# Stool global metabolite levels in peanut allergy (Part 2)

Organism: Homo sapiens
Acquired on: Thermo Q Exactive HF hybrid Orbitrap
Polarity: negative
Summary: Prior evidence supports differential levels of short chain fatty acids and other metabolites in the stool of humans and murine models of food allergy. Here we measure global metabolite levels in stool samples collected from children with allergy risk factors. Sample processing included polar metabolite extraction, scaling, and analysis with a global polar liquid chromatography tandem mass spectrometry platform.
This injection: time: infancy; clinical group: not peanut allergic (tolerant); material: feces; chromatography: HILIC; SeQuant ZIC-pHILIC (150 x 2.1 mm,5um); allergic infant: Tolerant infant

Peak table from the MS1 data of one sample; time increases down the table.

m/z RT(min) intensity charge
199.5823 9.92 3.8e4 -
135.0292 9.95 3.4e5 -
490.2043 9.95 2.3e5 1
158.1181 9.95 1.1e5 -
209.0454 9.95 1.0e5 -
203.0922 9.95 9.7e4 -
157.0865 9.95 8.3e4 -
95.9792 9.95 7.2e4 -
204.0298 9.95 6.1e4 -
99.0442 9.95 5.5e4 -
273.1092 9.95 5.2e4 -
277.0863 9.95 5.1e4 -
165.0775 9.95 5.0e4 -
327.1297 9.95 4.7e4 -
359.1573 9.95 4.3e4 -
185.0452 9.98 2.1e5 -
316.1150 9.98 1.5e5 1
204.0509 9.98 1.2e5 -
229.1305 9.98 1.1e5 -
224.0562 9.98 7.8e4 -
244.5981 9.98 7.7e4 2
272.0777 9.98 7.2e4 -
346.1619 9.98 5.6e4 -
143.0456 9.98 5.4e4 -
255.0986 9.98 5.2e4 -
318.0766 9.98 4.1e4 -
145.0613 10.00 2.0e5 -
201.0401 10.00 1.2e5 -
171.0658 10.00 7.5e4 -
123.9013 10.00 7.4e4 -
304.1037 10.00 7.3e4 -
302.1358 10.00 6.9e4 -
157.5533 10.00 4.8e4 -
372.2253 10.00 4.0e4 -
188.0925 10.03 2.5e5 -
234.0617 10.03 2.0e5 1
173.0927 10.03 1.7e5 -
135.0445 10.03 6.7e4 -
117.0549 10.03 6.2e4 -
345.2143 10.03 5.2e4 -
228.0879 10.03 4.9e4 -
164.0712 10.03 4.7e4 -
129.0550 10.03 4.4e4 -
202.0352 10.03 4.2e4 -
289.1406 10.06 1.0e5 1
288.0725 10.06 9.4e4 -
128.0710 10.06 9.4e4 -
202.0828 10.06 7.2e4 -
228.0510 10.06 7.1e4 -
203.0558 10.06 6.6e4 -
194.0429 10.06 5.9e4 -
241.1077 10.06 4.6e4 -
258.1094 10.06 4.3e4 -
325.0888 10.08 1.6e5 -
126.0314 10.08 1.3e5 -
271.0935 10.08 7.4e4 -
323.0983 10.08 5.3e4 -
91.0390 10.08 5.1e4 -
285.1092 10.08 5.1e4 -
272.1726 10.08 4.7e4 -
174.9855 10.08 4.4e4 -
311.0985 10.13 3.8e5 1
185.0121 10.13 2.3e5 -
94.0287 10.13 1.1e5 -
218.1031 10.13 6.1e4 -
246.1094 10.13 5.9e4 -
256.0593 10.13 5.4e4 -
217.0295 10.13 4.0e4 -
94.0289 10.15 1.2e5 -
244.0938 10.15 1.2e5 -
478.2042 10.15 5.7e4 1
80.9158 10.15 5.5e4 -
344.0175 10.15 4.2e4 -
132.8671 10.15 3.9e4 -
212.0561 10.17 2.4e5 1
189.0400 10.17 1.4e5 -
215.0323 10.17 1.3e5 -
134.8939 10.17 1.2e5 -
96.9858 10.17 1.1e5 -
232.0936 10.17 7.7e4 -
342.0194 10.17 5.1e4 -
328.0802 10.17 5.0e4 -
129.0550 10.17 4.2e4 -
355.1761 10.17 3.9e4 -
248.0330 10.19 2.1e5 1
246.0981 10.19 1.3e5 -
210.0439 10.19 1.0e5 -
283.0935 10.19 6.0e4 -
78.9177 10.19 5.4e4 -
198.0517 10.19 4.7e4 -
196.0612 10.19 4.6e4 -
201.0765 10.21 2.2e5 -
98.9478 10.21 4.1e4 -
244.1666 10.23 1.1e5 1
275.0885 10.23 8.6e4 -
216.0332 10.23 7.6e4 -
235.0456 10.23 7.5e4 -
242.0668 10.23 6.7e4 -
231.0984 10.23 6.4e4 -
117.0549 10.23 4.8e4 -
296.1082 10.23 4.7e4 -
536.2111 10.23 4.3e4 -
98.9834 10.23 4.0e4 -
201.1241 10.25 3.3e5 1
129.0186 10.25 2.6e5 1
236.0773 10.25 9.5e4 -
239.0440 10.25 9.2e4 -
228.0874 10.25 8.0e4 -
214.0718 10.25 8.0e4 -
331.0813 10.25 7.1e4 -
327.0872 10.25 6.8e4 -
134.8642 10.25 4.1e4 -
96.9861 10.28 9.5e4 -
216.0874 10.28 8.9e4 -
132.8671 10.28 5.9e4 -
148.0608 10.28 5.0e4 -
91.0389 10.28 4.8e4 -
226.0355 10.28 4.3e4 -
252.0547 10.28 4.2e4 -
125.0347 10.28 3.9e4 -
295.1047 10.30 3.9e5 -
122.0715 10.30 2.6e5 -
230.0669 10.30 1.9e5 1
101.0234 10.30 7.7e4 -
264.0548 10.30 5.2e4 -
291.1199 10.30 3.9e4 -
199.8046 10.32 3.9e5 -
134.8941 10.32 1.2e5 -
381.1166 10.32 9.6e4 1
164.0712 10.32 4.9e4 -
313.1405 10.32 4.5e4 -
257.8190 10.32 4.1e4 -
283.1034 10.34 4.5e4 -
280.1037 10.36 1.7e5 1
135.0445 10.36 6.3e4 -
111.0191 10.36 4.9e4 -
139.0225 10.36 4.8e4 -
321.0826 10.38 1.9e5 1
623.2428 10.38 1.6e5 1
193.0502 10.38 1.4e5 -
311.1178 10.38 1.3e5 2
169.0249 10.38 1.0e5 -
117.0550 10.38 6.3e4 -
269.0779 10.38 5.4e4 -
115.0393 10.38 4.7e4 -
449.1788 10.38 4.4e4 -
94.0289 10.38 4.2e4 -
122.9751 10.38 3.9e4 -
146.0452 10.40 2.4e5 -
250.0930 10.40 2.0e5 1
221.0663 10.40 1.5e5 1
345.1400 10.40 1.3e5 1
242.1144 10.40 5.2e4 -
175.0720 10.42 2.3e5 -
187.0356 10.42 7.4e4 -
101.0234 10.42 5.8e4 -
308.0988 10.45 1.6e5 1
125.0349 10.45 1.1e5 -
209.0452 10.45 8.9e4 -
181.0712 10.45 5.4e4 -
332.1462 10.45 5.4e4 -
129.0549 10.45 4.9e4 -
144.0296 10.45 4.2e4 -
115.0756 10.47 1.3e5 -
190.0174 10.47 4.3e4 -
359.1710 10.47 4.2e4 -
115.0393 10.47 4.0e4 -
115.0028 10.49 2.2e5 -
123.9014 10.49 9.0e4 -
257.0779 10.49 5.7e4 -
90.9703 10.52 2.4e5 -
215.0671 10.54 2.7e5 1
340.1514 10.54 8.9e4 1
279.0722 10.54 6.1e4 -
144.9748 10.56 3.8e5 -
131.0343 10.56 5.8e4 -
375.1406 10.56 4.7e4 -
93.0335 10.58 2.9e5 -
237.0437 10.58 8.8e4 -
205.0348 10.58 5.2e4 -
318.1305 10.58 5.0e4 -
128.0711 10.58 4.0e4 -
317.0988 10.60 1.2e5 1
234.0618 10.60 1.1e5 -
234.0439 10.60 9.6e4 -
325.1149 10.60 8.5e4 -
166.0431 10.60 7.6e4 -
156.0660 10.60 5.5e4 -
205.0353 10.60 5.2e4 -
166.9568 10.60 4.7e4 -
258.1459 10.60 4.6e4 -
100.0393 10.60 4.4e4 -
203.1033 10.62 6.1e4 -
98.0236 10.62 5.5e4 -
296.0888 10.62 5.4e4 -
359.1570 10.62 4.9e4 -
163.0608 10.62 4.4e4 -
174.0767 10.64 3.1e5 1
217.0464 10.64 2.7e5 1
495.1844 10.64 6.1e4 -
